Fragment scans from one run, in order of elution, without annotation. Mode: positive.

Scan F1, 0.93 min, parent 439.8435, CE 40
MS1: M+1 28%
Mass,Relative
214.165,100
439.842,66
411.811,45
214.201,41
208.884,36
300.974,31
214.086,25
425.824,24
214.243,23
264.873,23

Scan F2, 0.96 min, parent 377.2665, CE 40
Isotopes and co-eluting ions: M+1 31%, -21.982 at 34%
Mass,Relative
377.268,100
300.976,11
88.062,10
84.960,9
114.016,8
152.087,8
57.071,8

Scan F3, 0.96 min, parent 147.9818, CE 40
Mass,Relative
60.436,100
82.572,98
84.960,94
123.575,87
62.796,86
135.566,85
96.637,85

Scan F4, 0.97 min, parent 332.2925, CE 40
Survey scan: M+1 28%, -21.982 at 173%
Mass,Relative
332.293,100
300.953,27
133.007,17
145.911,16

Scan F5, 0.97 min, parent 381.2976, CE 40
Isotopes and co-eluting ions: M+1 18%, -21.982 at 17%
Mass,Relative
381.299,100
218.017,56
300.955,21
308.806,11
186.884,10
236.119,10
81.004,9

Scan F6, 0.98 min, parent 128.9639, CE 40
Mass,Relative
105.003,100
117.733,84
58.787,77

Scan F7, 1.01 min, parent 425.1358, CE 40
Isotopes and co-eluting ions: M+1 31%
Mass,Relative
425.134,100
300.973,55
264.873,33
411.811,23
208.884,20
226.892,15
99.891,14
355.438,14
53.024,12

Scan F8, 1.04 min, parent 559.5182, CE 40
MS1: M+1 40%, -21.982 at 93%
Mass,Relative
559.516,100
216.474,36
216.448,18
300.961,13
62.379,8
167.535,7
166.649,6
98.219,6
66.880,6
492.609,6

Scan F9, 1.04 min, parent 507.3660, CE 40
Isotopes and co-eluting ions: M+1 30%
Mass,Relative
507.367,100
300.965,55
413.392,22
104.972,21
299.915,18
53.899,17

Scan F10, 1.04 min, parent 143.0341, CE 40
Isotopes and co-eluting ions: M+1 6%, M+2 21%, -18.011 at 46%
Mass,Relative
84.960,100
143.034,22
102.971,19
62.381,12
59.597,11
85.370,10

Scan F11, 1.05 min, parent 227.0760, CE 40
Mass,Relative
183.912,100
201.923,51
55.935,32
219.933,15
213.922,11
144.998,11
185.029,11
130.982,11
203.939,11
196.921,9

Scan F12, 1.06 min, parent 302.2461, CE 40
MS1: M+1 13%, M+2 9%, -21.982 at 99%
Mass,Relative
302.247,100
164.107,10
220.169,7
55.055,4
72.938,4
208.882,3
278.201,3
76.926,3

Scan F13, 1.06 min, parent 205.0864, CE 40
Mass,Relative
58.066,100
177.957,5
191.973,4
145.967,4
190.997,4
146.060,3
108.081,3
205.085,2
163.977,2
159.081,2

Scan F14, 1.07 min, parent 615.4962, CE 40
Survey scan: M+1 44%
Mass,Relative
615.493,100
300.961,13
321.048,6
158.911,6

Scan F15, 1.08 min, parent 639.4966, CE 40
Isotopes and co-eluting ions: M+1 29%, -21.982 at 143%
Mass,Relative
217.109,100
639.494,78
300.960,22
171.994,12
253.885,11
114.029,11

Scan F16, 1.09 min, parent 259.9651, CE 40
Mass,Relative
245.230,100
59.032,64
77.042,59
91.058,59
73.047,53
75.027,49
242.949,48
246.231,45
93.037,44
218.983,41

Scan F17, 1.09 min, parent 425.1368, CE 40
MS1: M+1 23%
Mass,Relative
425.137,100
208.884,31
190.873,18
214.273,17
300.969,17
61.906,13
237.739,13
95.087,13
236.878,13
149.144,13

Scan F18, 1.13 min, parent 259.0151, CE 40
Mass,Relative
218.984,100
190.989,26
259.014,20
200.973,18
172.978,11
240.953,11
219.985,9
162.994,9
245.230,8
230.969,7

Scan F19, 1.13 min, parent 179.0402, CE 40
Mass,Relative
132.979,100
150.990,28
105.004,23
86.993,20
133.977,14
147.050,14
102.969,13
117.983,12
147.032,11
135.993,11

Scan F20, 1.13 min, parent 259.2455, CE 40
Mass,Relative
218.984,100
190.989,29
219.985,21
200.973,17
162.994,11
240.952,10
230.969,9
245.230,8
172.978,8
134.999,7

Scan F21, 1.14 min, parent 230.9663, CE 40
Mass,Relative
84.960,100
147.014,61
216.951,51
185.029,50
129.003,48
203.040,45
157.035,30
101.009,25
173.029,23
161.029,22

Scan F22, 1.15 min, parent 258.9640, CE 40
Mass,Relative
218.984,100
258.963,25
190.989,24
200.973,17
240.953,11
219.985,10
172.978,9
245.230,7
162.994,7
230.969,7

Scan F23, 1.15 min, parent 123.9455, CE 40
Mass,Relative
106.004,100
73.424,84
113.303,80
115.739,80

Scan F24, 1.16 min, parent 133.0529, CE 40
Mass,Relative
68.983,100
86.993,78
105.003,54
56.943,23
119.018,21
90.001,17
90.948,15
55.924,15
104.963,14
77.966,13

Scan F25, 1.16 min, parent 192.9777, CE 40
Mass,Relative
132.979,100
164.991,51
150.990,27
105.004,24
147.050,23
174.976,22
86.993,20
146.980,19
102.969,15
84.960,14

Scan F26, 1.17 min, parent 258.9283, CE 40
Mass,Relative
218.984,100
190.989,26
200.973,18
245.230,16
258.929,11
240.954,10
240.918,10
172.978,10
59.032,9
162.993,8

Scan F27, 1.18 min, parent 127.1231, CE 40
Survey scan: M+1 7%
Mass,Relative
117.040,100
99.030,36
68.983,35
86.993,28
118.040,10
105.003,10
87.994,4
109.006,4
62.963,4
97.053,3

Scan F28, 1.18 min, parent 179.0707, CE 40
Mass,Relative
132.980,100
150.990,28
105.004,24
86.993,23
133.977,15
147.050,15
102.969,14
147.032,12
84.960,12
117.983,11

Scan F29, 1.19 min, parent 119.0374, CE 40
Mass,Relative
68.983,100
86.993,78
105.004,27
74.953,12
101.009,12
56.943,11
87.994,7
69.983,5
85.871,5

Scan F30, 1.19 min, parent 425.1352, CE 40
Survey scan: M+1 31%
Mass,Relative
425.136,100
300.955,22
122.924,22
112.896,18
238.940,17
341.027,13
297.244,13
390.421,11

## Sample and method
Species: Triticum aestivum
Instrument: Thermo Q Exactive HF-X Orbitrap
Sample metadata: strain: Zhoumai 22; material: grain; method: positive polarity, C18; extract: 80% methanol; cultivar: ZM22; chromatography: Reversed phase; Thermo Hypersil GOLD C18 (100 x 2.1mm, 1.9um)
Data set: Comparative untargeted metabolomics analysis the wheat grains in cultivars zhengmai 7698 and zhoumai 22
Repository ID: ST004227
